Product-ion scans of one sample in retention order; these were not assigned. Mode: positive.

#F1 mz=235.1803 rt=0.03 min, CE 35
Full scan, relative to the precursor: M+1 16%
m/z (Th) = 86.0711 166.0804 87.1165 193.9429 151.1217
RelativeIntensity = 100 11 5 2 2

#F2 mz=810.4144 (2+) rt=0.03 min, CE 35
m/z (Th) = 736.7407 680.1985 802.2116 737.5117 1165.5237 1164.4390 722.7683 788.2145 681.0941 666.3918 1222.5593 1065.4077 1066.4426 1221.5062 1166.4987 794.0205 801.5270 789.0193
RelativeIntensity = 100 56 55 19 18 16 15 13 10 10 8 8 7 7 6 6 5 5

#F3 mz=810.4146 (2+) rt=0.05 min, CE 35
m/z (Th) = 736.3781 737.0426 680.1393 1164.4348 788.0693 802.1644 722.6729 1165.5435 665.9307 681.1580 1065.4346 1221.5007 666.6149 1222.4989 793.2635 801.4416 1066.4431 789.1603
RelativeIntensity = 100 96 96 34 29 21 20 20 17 15 14 13 12 11 9 9 9 9

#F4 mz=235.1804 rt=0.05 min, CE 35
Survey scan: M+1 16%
m/z (Th) = 86.0301 166.0986 193.8643 151.0186
RelativeIntensity = 100 10 2 2

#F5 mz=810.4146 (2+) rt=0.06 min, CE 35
m/z (Th) = 736.7015 680.1809 802.1193 737.5060 666.1316 1165.4663 1164.4478 722.7625 788.5942 680.9629 1222.5216 1065.3933 1066.4353 1221.4946 793.5670 803.0036 1166.4849 787.8745
RelativeIntensity = 100 55 54 20 16 16 16 15 14 9 9 7 7 6 6 6 6 5

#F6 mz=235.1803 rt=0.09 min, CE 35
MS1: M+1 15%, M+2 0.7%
m/z (Th) = 86.0544 166.0941 87.0620 193.8661 151.1377 167.1877
RelativeIntensity = 100 11 6 2 1 1

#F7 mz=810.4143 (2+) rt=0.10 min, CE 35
m/z (Th) = 736.9913 680.5139 736.3419 801.7779 802.5862 679.7951 1165.5480 1164.5116 788.2293 722.7430 666.5145 1222.4979 1065.4113 1066.4070 793.8464 665.7359 788.9244 1221.6000
RelativeIntensity = 100 46 42 37 36 27 21 21 20 17 13 11 10 7 7 7 7 6

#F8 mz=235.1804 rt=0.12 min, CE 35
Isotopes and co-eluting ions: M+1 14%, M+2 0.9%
m/z (Th) = 86.0623 166.1169 87.0604 194.0124 151.1487 167.1794
RelativeIntensity = 100 9 6 2 2 1

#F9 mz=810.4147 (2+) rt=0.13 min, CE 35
m/z (Th) = 736.6721 680.1127 801.8426 802.5060 737.5154 1164.4147 1165.4652 722.6519 681.0250 666.5586 788.4493 665.8781 1222.5232 1065.4441 1221.4407 787.8326 793.6685 1066.5258
RelativeIntensity = 100 55 37 24 19 17 17 14 13 10 10 9 7 7 6 6 6 6

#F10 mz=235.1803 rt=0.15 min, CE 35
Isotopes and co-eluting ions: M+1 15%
m/z (Th) = 86.0637 166.0752 193.9767 151.0521
RelativeIntensity = 100 10 2 2

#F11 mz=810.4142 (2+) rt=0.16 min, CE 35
m/z (Th) = 736.7073 680.4762 802.4998 737.4849 1165.4852 679.8624 801.7797 723.1320 788.2862 1164.4430 666.5829 1222.5298 1066.4631 1166.4889 793.9731 665.9534 1221.5021 1065.4449
RelativeIntensity = 100 48 42 31 23 19 17 15 14 13 12 9 8 7 7 6 6 5

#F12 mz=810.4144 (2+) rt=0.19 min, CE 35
m/z (Th) = 736.6460 680.5703 802.4943 801.7435 679.7758 737.5272 1164.4543 1165.5217 666.0903 722.6866 788.1553 1065.5208 1222.4562 1066.4631 1221.5815 793.5099 788.9703 1166.5328
RelativeIntensity = 100 38 33 28 22 19 19 16 15 14 13 7 7 6 6 6 4 4

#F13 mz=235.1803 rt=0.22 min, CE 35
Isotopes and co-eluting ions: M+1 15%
m/z (Th) = 86.0547 166.0920 87.0810 193.8338 151.0736
RelativeIntensity = 100 12 7 2 2

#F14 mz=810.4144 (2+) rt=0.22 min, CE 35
m/z (Th) = 737.0385 736.3494 680.5728 801.8223 679.8400 802.4976 1164.4298 1165.5022 666.1650 722.6845 788.6712 787.9754 1065.4113 1222.5254 1221.4803 1066.4998 1166.5217 793.9631
RelativeIntensity = 100 57 55 46 30 30 25 20 19 19 14 11 10 9 8 8 6 6

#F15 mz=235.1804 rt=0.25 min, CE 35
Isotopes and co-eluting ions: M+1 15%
m/z (Th) = 86.0895 166.1252 87.0933 151.0734 193.9613 194.9581
RelativeIntensity = 100 11 5 2 1 1

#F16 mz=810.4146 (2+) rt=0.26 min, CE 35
m/z (Th) = 736.7144 680.1721 802.5094 737.5257 801.7913 1165.4908 788.4557 666.5182 722.7319 1164.4523 681.0137 1222.5110 1065.5389 723.5582 1166.5283 665.8408 1221.5082 1066.4415
RelativeIntensity = 100 49 42 25 23 22 22 14 14 13 13 9 7 7 6 6 6 6

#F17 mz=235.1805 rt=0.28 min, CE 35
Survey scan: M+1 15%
m/z (Th) = 86.0636 166.1297 151.1674
RelativeIntensity = 100 10 1

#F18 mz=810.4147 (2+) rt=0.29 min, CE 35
m/z (Th) = 736.6706 680.4844 802.4537 801.8347 737.4794 679.7806 1165.4666 788.2593 1164.3943 722.7062 666.5396 1222.4590 665.8395 1065.4355 1066.4259 1221.4268 1166.5605 723.5658
RelativeIntensity = 100 52 39 31 27 22 19 18 17 15 13 8 8 7 7 7 6 5

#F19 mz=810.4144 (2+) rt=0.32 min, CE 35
m/z (Th) = 736.8656 680.2261 802.5187 801.7573 1165.4651 788.2250 1164.4493 722.9118 666.5052 736.1724 681.0995 1222.5652 788.9706 1065.4215 665.8488 1066.4458 1166.4572 793.7228
RelativeIntensity = 100 46 31 25 16 13 13 12 11 9 8 8 6 6 6 6 6 5

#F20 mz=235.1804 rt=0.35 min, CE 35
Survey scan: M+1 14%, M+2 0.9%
m/z (Th) = 86.0638 166.1058 87.1084 151.0270 193.9578 167.1636 195.0503
RelativeIntensity = 100 10 6 2 2 1 1

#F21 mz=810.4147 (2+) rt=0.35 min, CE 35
m/z (Th) = 737.0002 802.0623 680.1387 736.3340 1165.4958 1164.4277 788.1879 666.1273 723.0637 680.9310 1065.4210 1222.5344 793.4578 1221.4987 788.9881 1066.4695 802.9861 722.3464
RelativeIntensity = 100 66 60 37 19 18 18 18 15 12 10 9 9 9 7 7 6 5

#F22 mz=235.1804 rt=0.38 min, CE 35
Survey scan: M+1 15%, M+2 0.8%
m/z (Th) = 86.0495 166.1534 87.0815 193.8596 151.1189
RelativeIntensity = 100 10 6 2 1

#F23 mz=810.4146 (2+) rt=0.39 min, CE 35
m/z (Th) = 736.6364 801.8536 680.5607 679.8029 802.5274 737.4558 1164.5205 1165.4314 788.1845 722.6545 666.0709 1065.4176 1221.5117 1066.4149 1222.5481 1166.4656 788.9297 994.3797
RelativeIntensity = 100 42 38 28 28 22 18 15 15 14 13 8 8 7 6 5 4 4

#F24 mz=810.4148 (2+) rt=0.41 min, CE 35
m/z (Th) = 736.6148 680.6244 802.0795 679.7654 1164.4526 737.6103 787.9064 722.6245 1165.5345 788.6453 666.6149 1221.4524 1065.4022 665.8009 793.2217 1222.4569 994.3326 1066.4010
RelativeIntensity = 100 34 29 26 20 20 13 11 11 9 8 7 7 7 6 6 4 4

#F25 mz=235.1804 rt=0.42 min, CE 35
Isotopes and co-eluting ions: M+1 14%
m/z (Th) = 86.0905 166.1271 87.1044 151.0668 221.2071 195.0779 218.0841
RelativeIntensity = 100 87 46 11 3 2 2

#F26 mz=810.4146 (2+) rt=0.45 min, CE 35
m/z (Th) = 736.7096 680.1437 801.8541 802.5296 737.5272 1165.5383 788.5742 666.2894 1164.5419 722.7977 681.0056 1066.4224 1222.5521 1065.4495 1221.4862 1166.4546 793.7222 995.4741
RelativeIntensity = 100 53 31 29 21 18 15 14 14 13 13 8 8 7 6 5 5 4

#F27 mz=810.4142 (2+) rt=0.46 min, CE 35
m/z (Th) = 736.5550 680.0645 737.5158 1164.4341 788.0588 681.0468 801.7758 1165.5470 665.8260 666.5095 723.1651 1221.4768 1065.4099 722.4041 793.1510 1222.4293 994.4622 789.0246
RelativeIntensity = 100 51 22 19 15 13 12 11 10 9 8 8 7 7 6 6 5 5

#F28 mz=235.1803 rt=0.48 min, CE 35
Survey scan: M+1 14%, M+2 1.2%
m/z (Th) = 86.0615 166.0500 87.0841 151.0648 193.8080 219.1754 167.0625 194.9820
RelativeIntensity = 100 10 6 2 2 2 1 1

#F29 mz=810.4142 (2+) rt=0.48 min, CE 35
m/z (Th) = 737.1647 802.3359 680.2038 736.3795 1165.4420 680.9983 788.2510 722.8185 1164.4697 666.5697 1222.6021 1066.4023 1166.4996 789.1151 1065.4467 994.3290 1221.6399 665.8041
RelativeIntensity = 100 57 56 24 24 17 14 13 13 13 11 8 8 8 7 5 5 5

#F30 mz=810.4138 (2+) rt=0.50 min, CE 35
m/z (Th) = 736.5826 680.0333 1164.4409 737.5773 788.0135 666.0655 801.9598 681.0266 1165.5023 1065.3701 722.3663 723.1485 1221.4825 793.1323 1222.5413 1066.4336 793.9894 994.2871
RelativeIntensity = 100 41 17 17 16 13 11 11 11 9 8 7 7 7 6 4 4 4

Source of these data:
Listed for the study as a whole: Jatropha curcas, blank sample
Mass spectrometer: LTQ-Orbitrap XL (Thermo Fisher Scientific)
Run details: dev stage: stage 1 (female flower-buds); organism: Jatropha curcas; isolate: KDRI2022_SE15_JC0001
Project: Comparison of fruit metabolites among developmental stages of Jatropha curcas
